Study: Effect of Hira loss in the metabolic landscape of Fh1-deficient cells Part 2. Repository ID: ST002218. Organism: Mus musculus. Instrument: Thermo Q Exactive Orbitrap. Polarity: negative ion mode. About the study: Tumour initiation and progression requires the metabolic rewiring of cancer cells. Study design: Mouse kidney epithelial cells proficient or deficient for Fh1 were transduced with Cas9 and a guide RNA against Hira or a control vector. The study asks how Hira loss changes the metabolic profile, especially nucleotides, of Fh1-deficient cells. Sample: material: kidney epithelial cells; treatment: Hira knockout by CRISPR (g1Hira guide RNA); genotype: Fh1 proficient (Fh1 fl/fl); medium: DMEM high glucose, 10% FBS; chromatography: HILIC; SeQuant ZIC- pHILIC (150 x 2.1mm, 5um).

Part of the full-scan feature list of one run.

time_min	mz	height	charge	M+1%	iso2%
17.90	122.954	9.0e4	-	-	-
17.92	802.745	7.8e5	-	-	-
17.92	408.884	7.5e5	-	-	-
17.92	489.854	5.3e5	-	-	-
17.92	388.888	4.7e5	-	-	-
17.92	352.862	4.5e5	-	-	-
17.92	191.950	4.4e5	-	-	-
17.92	180.926	4.3e5	-	-	-
17.92	537.833	4.1e5	-	-	-
17.92	864.717	3.9e5	-	-	-
17.92	588.837	3.6e5	-	-	-
17.92	643.799	3.6e5	-	-	-
17.92	897.706	3.5e5	-	-	-
17.92	792.242	3.1e5	-	-	-
17.92	495.842	3.0e5	-	-	-
17.92	383.889	2.8e5	-	-	-
17.92	780.763	2.8e5	-	-	-
17.92	230.948	2.6e5	-	-	-
17.92	716.788	2.5e5	-	-	-
17.92	855.729	2.4e5	-	-	-
17.92	473.859	1.3e5	-	-	-
17.92	220.918	8.2e4	-	-	-
17.95	791.741	9.3e5	-	-	-
17.95	250.940	8.7e5	-	-	-
17.95	237.932	8.5e5	-	-	-
17.95	526.827	7.7e5	-	-	-
17.95	468.856	7.6e5	-	-	-
17.95	601.806	5.8e5	-	-	-
17.95	560.317	5.0e5	2	93	-
17.95	180.961	3.9e5	-	-	-
17.95	431.869	3.8e5	-	-	-
17.95	355.902	3.7e5	-	-	-
17.95	580.313	3.6e5	-	-	-
17.95	674.798	3.5e5	-	-	-
17.95	286.891	3.4e5	-	-	-
17.95	187.955	3.2e5	-	-	-
17.95	142.996	3.0e5	-	-	-
17.95	686.278	2.9e5	2	77	-
17.95	253.927	2.9e5	-	-	-
17.95	100.002	2.9e5	-	-	-
17.95	199.955	2.7e5	-	-	-
17.95	354.926	2.3e5	-	-	-
17.95	128.981	2.2e5	-	-	-
17.95	165.973	1.3e5	-	-	-
17.95	73.728	1.2e5	-	-	-
17.95	873.381	1.1e5	-	-	-
17.95	100.220	1.1e5	-	-	-
17.95	82.973	9.9e4	-	-	-
17.95	227.948	9.5e4	-	-	-
17.95	71.983	9.4e4	-	-	-
17.95	91.639	8.2e4	-	-	-
17.95	438.908	7.9e4	-	-	-
17.97	758.753	8.7e5	1	14	65
17.97	449.861	8.0e5	-	-	-
17.97	84.991	7.7e5	-	-	-
17.97	568.833	6.3e5	-	-	-
17.97	844.724	6.1e5	-	-	-
17.97	696.780	6.0e5	-	-	-
17.97	99.006	5.8e5	-	-	-
17.97	877.710	5.4e5	-	-	-
17.97	257.922	5.1e5	-	-	-
17.97	707.770	5.0e5	-	-	-
17.97	555.826	4.8e5	-	-	-
17.97	749.762	4.6e5	-	-	-
17.97	666.281	4.5e5	-	-	-
17.97	82.974	4.4e5	-	-	-
17.97	789.402	3.5e5	-	-	-
17.97	211.953	3.3e5	-	-	-
17.97	244.963	3.0e5	-	-	-
17.97	739.261	3.0e5	-	-	-
17.97	663.807	2.8e5	-	-	-
17.97	772.246	2.7e5	2	101	-
17.97	293.920	2.7e5	-	-	-
17.97	359.892	2.7e5	-	-	-
17.97	825.226	2.4e5	-	-	-
17.97	124.983	2.3e5	-	-	-
17.97	163.994	2.3e5	-	-	-
17.97	574.821	2.0e5	-	-	-
17.97	340.910	1.1e5	-	-	-
17.97	732.094	9.1e4	-	-	-
17.99	295.405	6.7e5	-	-	-
17.99	228.941	5.6e5	-	-	-
17.99	462.869	4.9e5	-	-	-
17.99	860.049	3.4e5	-	-	-
17.99	813.736	3.4e5	-	-	-
17.99	122.963	3.2e5	-	-	-
17.99	303.910	2.8e5	-	-	-
17.99	166.950	2.8e5	-	-	-
17.99	754.082	2.6e5	-	-	-
17.99	334.924	2.3e5	-	-	-
17.99	294.876	1.7e5	-	-	-
17.99	140.934	1.0e5	-	-	-
18.01	123.971	4.7e5	-	-	-
18.01	363.887	3.3e5	-	-	-
18.01	100.981	2.9e5	-	-	-
18.03	166.965	2.3e5	-	-	-
18.05	151.958	1.5e5	-	-	-
18.07	840.701	3.9e5	-	-	-
18.07	567.802	2.7e5	-	-	-
18.07	312.012	1.0e5	-	-	-
18.09	628.771	9.1e5	-	-	-
18.09	73.030	7.6e5	-	-	-
18.09	375.870	6.9e5	-	-	-
18.09	500.825	5.7e5	-	-	-
18.09	562.799	5.7e5	-	-	-
18.09	734.736	3.1e5	-	-	-
18.09	93.001	2.9e5	-	-	-
18.09	118.952	1.0e5	-	-	-
18.11	394.860	3.1e5	-	-	-
18.11	96.009	3.0e5	-	-	-
18.11	284.899	2.6e5	-	-	-
18.11	293.899	2.2e5	-	-	-
18.11	359.871	1.8e5	-	-	-
18.11	392.881	1.5e5	-	-	-
18.11	312.894	1.1e5	-	-	-
18.11	156.943	9.7e4	-	-	-
18.11	206.047	9.3e4	-	-	-
18.14	538.781	6.9e5	-	-	-
18.14	472.809	6.3e5	-	-	-
18.14	516.799	4.7e5	-	-	-
18.14	372.878	3.3e5	-	-	-
18.14	644.745	2.9e5	-	-	-
18.14	286.917	2.7e5	-	-	-
18.14	272.901	2.4e5	-	-	-
18.14	220.945	2.4e5	-	-	-
18.14	578.773	2.2e5	-	-	-
18.14	328.889	2.2e5	-	-	-
18.14	424.829	2.0e5	-	-	-
18.14	594.748	1.6e5	-	-	-
18.14	750.710	1.2e5	-	-	-
18.14	253.906	1.2e5	-	-	-
18.14	82.974	7.8e4	-	-	-
18.16	222.924	4.9e5	-	-	-
18.16	554.755	4.5e5	-	-	-
18.16	388.852	4.4e5	-	-	-
18.16	488.783	4.3e5	-	-	-
18.16	266.914	4.3e5	-	-	-
18.16	532.773	3.8e5	-	-	-
18.16	180.952	3.3e5	-	-	-
18.16	410.835	3.3e5	-	-	-
18.16	434.814	2.5e5	-	-	-
18.16	187.934	2.3e5	-	-	-
18.16	368.842	2.3e5	-	-	-
18.16	206.929	2.0e5	-	-	-
18.16	198.963	1.5e5	-	-	-
18.16	472.834	1.4e5	-	-	-
18.16	344.862	1.4e5	-	-	-
18.16	375.845	9.8e4	-	-	-
18.16	240.890	7.9e4	-	-	-
18.18	161.957	4.5e5	-	-	-
18.18	426.808	4.1e5	-	-	-
18.18	548.747	3.9e5	-	-	-
18.18	570.729	3.6e5	-	-	-
18.18	384.816	3.3e5	-	-	-
18.18	504.757	2.5e5	-	-	-
18.18	306.868	2.3e5	-	-	-
18.18	488.808	2.0e5	-	-	-
18.18	302.891	1.8e5	-	-	-
18.18	309.873	1.5e5	-	-	-
18.18	269.880	1.4e5	-	-	-
18.18	550.745	1.1e5	-	-	-
18.18	654.710	8.6e4	-	-	-
18.20	464.764	9.1e5	-	-	-
18.20	156.952	7.3e5	-	-	-
18.20	98.025	7.2e5	-	-	-
18.20	117.019	4.4e5	-	-	-
18.20	466.762	3.0e5	-	-	-
18.20	586.702	2.4e5	-	-	-
18.20	166.936	2.2e5	-	-	-
18.20	196.906	1.9e5	-	-	-
18.20	406.825	1.7e5	-	-	-
18.20	116.964	1.7e5	-	-	-
18.20	526.764	1.7e5	-	-	-
18.20	566.719	1.3e5	-	-	-
18.20	648.703	1.0e5	-	-	-
18.20	366.870	1.0e5	-	-	-
18.20	174.918	9.2e4	-	-	-
18.20	428.807	9.1e4	-	-	-
18.20	224.884	9.1e4	-	-	-
18.20	610.721	7.7e4	-	-	-
18.20	184.947	7.5e4	-	-	-
18.20	139.980	7.1e4	-	-	-
18.20	626.695	6.5e4	-	-	-
18.22	282.888	9.0e5	-	-	-
18.22	404.826	7.3e5	-	-	-
18.22	119.002	5.5e5	-	-	-
18.22	442.782	5.5e5	-	-	-
18.22	400.790	3.2e5	-	-	-
18.22	564.721	3.2e5	-	-	-
18.22	244.932	2.9e5	-	-	-
18.22	504.782	2.4e5	-	-	-
18.22	520.732	1.8e5	-	-	-
18.22	242.895	1.4e5	-	-	-
18.22	318.864	1.2e5	-	-	-
18.22	284.886	1.2e5	-	-	-
18.22	222.903	1.1e5	-	-	-
18.22	588.701	1.0e5	-	-	-
18.22	724.615	1.0e5	-	-	-
18.22	626.722	8.8e4	-	-	-
18.22	99.009	7.6e4	-	-	-
18.24	216.916	9.1e5	-	-	-
18.24	260.906	8.8e5	-	-	-
18.24	141.974	7.5e5	-	-	-
18.24	480.738	6.4e5	-	-	-
18.24	360.798	5.3e5	-	-	-
18.24	254.872	4.9e5	-	-	-
18.24	458.756	4.7e5	-	-	-
18.24	177.931	4.6e5	-	-	-
18.24	74.968	3.3e5	-	-	-
18.24	520.756	2.9e5	-	-	-
18.24	422.799	2.9e5	-	-	-
18.24	482.736	2.8e5	-	-	-
18.24	382.844	2.6e5	-	-	-
18.24	300.860	2.5e5	-	-	-
18.24	238.898	2.5e5	-	-	-
18.24	580.695	2.3e5	-	-	-
18.24	196.926	2.0e5	-	-	-
18.24	460.754	1.8e5	-	-	-
18.24	542.739	1.7e5	-	-	-
18.24	240.858	1.7e5	-	-	-
18.24	602.677	1.6e5	-	-	-
18.24	285.854	1.5e5	-	-	-
18.24	172.926	1.5e5	-	-	-
18.24	642.695	1.3e5	-	-	-
18.24	558.712	1.3e5	-	-	-
18.24	182.910	1.2e5	-	-	-
18.24	256.870	1.2e5	-	-	-
18.24	123.981	1.1e5	-	-	-
18.24	190.892	1.0e5	-	-	-
18.24	101.960	1.0e5	-	-	-
18.24	376.810	9.3e4	-	-	-
18.24	536.704	8.2e4	-	-	-
18.24	740.588	6.8e4	-	-	-
18.24	134.970	6.7e4	-	-	-
18.24	272.838	6.6e4	-	-	-
18.24	98.948	6.6e4	-	-	-
18.26	338.816	6.4e5	-	-	-
18.26	436.774	6.2e5	-	-	-
18.26	414.766	5.5e5	-	-	-
18.26	374.774	5.3e5	-	-	-
18.26	97.984	4.4e5	-	-	-
18.26	496.712	3.9e5	-	-	-
18.26	156.914	3.8e5	-	-	-
18.26	294.826	3.5e5	-	-	-
18.26	398.818	3.4e5	-	-	-
18.26	100.965	2.7e5	-	-	-
18.26	438.772	2.2e5	-	-	-
18.26	114.980	2.0e5	-	-	-
18.26	376.771	2.0e5	-	-	-
18.26	474.731	1.9e5	-	-	-
18.26	416.764	1.9e5	-	-	-
18.26	536.731	1.7e5	-	-	-
18.26	262.904	1.6e5	-	-	-
18.26	218.914	1.5e5	-	-	-
18.26	444.781	1.5e5	-	-	-
18.26	210.882	1.5e5	-	-	-
18.26	596.669	1.4e5	-	-	-
18.26	144.954	1.3e5	-	-	-
18.26	158.970	1.3e5	-	-	-
18.26	522.755	1.2e5	-	-	-
18.26	400.816	1.1e5	-	-	-
18.26	618.650	1.1e5	-	-	-
18.26	137.996	1.1e5	-	-	-
18.26	360.862	9.4e4	-	-	-
18.26	718.606	9.4e4	-	-	-
18.26	340.814	9.1e4	-	-	-
18.26	476.728	8.9e4	-	-	-
18.26	664.677	8.8e4	-	-	-
18.26	702.634	8.4e4	-	-	-
18.26	604.739	8.2e4	-	-	-
18.26	660.667	7.5e4	-	-	-
18.26	620.649	7.3e4	-	-	-
18.28	498.710	1.8e5	-	-	-
18.28	430.740	1.3e5	-	-	-
18.28	134.926	1.2e5	-	-	-
18.28	680.651	1.1e5	-	-	-
18.28	686.659	8.4e4	-	-	-
18.28	538.729	7.7e4	-	-	-
18.28	634.624	7.1e4	-	-	-
18.28	156.939	7.1e4	-	-	-
18.28	658.669	6.9e4	-	-	-
18.28	636.686	6.8e4	-	-	-
18.30	183.965	1.9e5	-	-	-
18.30	582.692	1.2e5	-	-	-
18.30	96.989	1.0e5	-	-	-
18.30	598.667	8.3e4	-	-	-
18.30	172.917	7.8e4	-	-	-
18.30	116.947	7.3e4	-	-	-
18.30	301.828	7.0e4	-	-	-
18.30	266.011	6.9e4	-	-	-
18.32	141.980	8.3e4	-	-	-
18.41	73.030	7.2e5	-	-	-
18.41	248.973	6.7e4	-	-	-
18.41	123.902	6.6e4	-	-	-
18.45	814.605	6.7e4	-	-	-
18.47	570.729	1.6e5	-	-	-
18.47	488.782	1.4e5	-	-	-
18.47	532.774	1.1e5	-	-	-
18.47	450.788	8.3e4	-	-	-
18.51	98.025	6.5e5	-	-	-
18.51	366.844	3.7e5	-	-	-
18.51	554.755	1.3e5	-	-	-
18.54	73.030	6.7e5	-	-	-
18.54	432.816	3.9e5	1	7	13
18.54	472.808	1.3e5	-	-	-
18.54	538.781	1.1e5	-	-	-
18.54	516.799	7.7e4	-	-	-
18.60	424.829	7.4e4	-	-	-
18.60	522.807	7.3e4	-	-	-
18.62	310.878	5.3e5	-	-	-
18.62	101.981	6.6e4	-	-	-
18.64	468.793	6.9e4	-	-	-
18.66	73.030	6.8e5	-	-	-
18.66	350.871	3.9e5	-	-	-
18.66	240.890	1.2e5	-	-	-
18.68	98.025	6.9e5	-	-	-
18.68	416.842	3.9e5	-	-	-
18.68	456.835	1.1e5	-	-	-
18.68	106.041	1.0e5	-	-	-
18.68	386.847	8.2e4	-	-	-
18.73	282.903	7.0e4	-	-	-
18.75	346.855	9.6e4	-	-	-
18.75	452.820	7.9e4	-	-	-
18.77	280.882	1.2e5	-	-	-
18.81	98.025	6.8e5	-	-	-
18.85	117.019	4.3e5	-	-	-
18.88	90.971	2.0e5	-	-	-
18.90	140.919	1.1e5	-	-	-
18.94	294.904	3.9e5	-	-	-
18.94	334.897	2.7e5	-	-	-
18.94	400.868	1.9e5	-	-	-
18.94	330.881	9.1e4	-	-	-
18.94	370.873	8.4e4	-	-	-
18.96	80.965	2.6e5	-	-	-
18.96	268.925	1.3e5	-	-	-
18.96	436.846	6.9e4	-	-	-
18.98	73.030	6.7e5	-	-	-
18.98	372.894	6.6e4	-	-	-
19.05	117.019	4.6e5	-	-	-
19.05	78.959	8.2e4	-	-	-
19.09	224.916	2.7e5	-	-	-
19.17	117.019	4.2e5	-	-	-
19.17	158.944	2.1e5	-	-	-
19.17	264.908	1.7e5	-	-	-
19.17	106.041	1.4e5	-	-	-
19.20	73.030	6.8e5	-	-	-
19.20	262.908	6.7e4	-	-	-
19.24	266.929	1.3e5	-	-	-
19.24	142.917	1.1e5	-	-	-
19.24	246.930	1.0e5	-	-	-
19.28	128.035	9.2e5	-	-	-
19.28	117.019	4.3e5	-	-	-
19.30	146.966	1.2e5	-	-	-
19.32	228.932	9.3e5	-	-	-
19.32	143.916	7.6e5	-	-	-
19.32	188.939	6.5e5	-	-	-
19.32	194.906	4.0e5	-	-	-
19.32	99.926	3.5e5	-	-	-
19.32	140.978	2.1e5	-	-	-
19.32	206.950	2.0e5	-	-	-
19.32	160.949	1.9e5	-	-	-
19.32	416.842	1.9e5	-	-	-
19.32	117.929	1.7e5	-	-	-
19.32	105.936	1.7e5	-	-	-
19.32	272.922	1.1e5	-	-	-
19.32	114.934	7.0e4	-	-	-
19.32	456.834	6.9e4	-	-	-
19.34	98.025	7.2e5	-	-	-
19.41	117.019	4.0e5	-	-	-
19.41	306.922	6.8e4	-	-	-
19.43	91.040	3.4e5	-	-	-
19.43	118.952	1.0e5	-	-	-
19.45	94.993	9.1e5	-	-	-
19.45	83.025	1.0e5	-	-	-
19.49	100.986	9.1e5	-	-	-
19.49	222.915	1.1e5	-	-	-
19.56	73.030	6.8e5	-	-	-
19.56	78.959	9.0e4	-	-	-
19.62	180.958	1.3e5	-	-	-
19.71	128.035	9.1e5	-	-	-
19.75	117.019	4.3e5	-	-	-
19.83	128.035	8.8e5	-	-	-
19.83	98.025	7.1e5	-	-	-
19.86	96.009	2.8e5	-	-	-
19.92	140.966	9.7e4	-	-	-
19.98	117.019	4.5e5	-	-	-
19.98	96.960	6.5e4	-	-	-
20.03	90.971	3.1e5	-	-	-
20.03	96.009	3.0e5	-	-	-
20.03	200.958	1.6e5	-	-	-
20.05	98.025	7.4e5	-	-	-
20.07	129.056	3.6e5	-	-	-
20.07	91.040	3.4e5	-	-	-
20.11	117.019	4.4e5	-	-	-
20.11	78.959	9.6e4	-	-	-
20.15	128.035	8.5e5	-	-	-
20.20	117.019	4.8e5	-	-	-
20.20	129.056	3.6e5	-	-	-
20.20	78.959	8.2e4	-	-	-
20.24	134.986	1.1e5	-	-	-
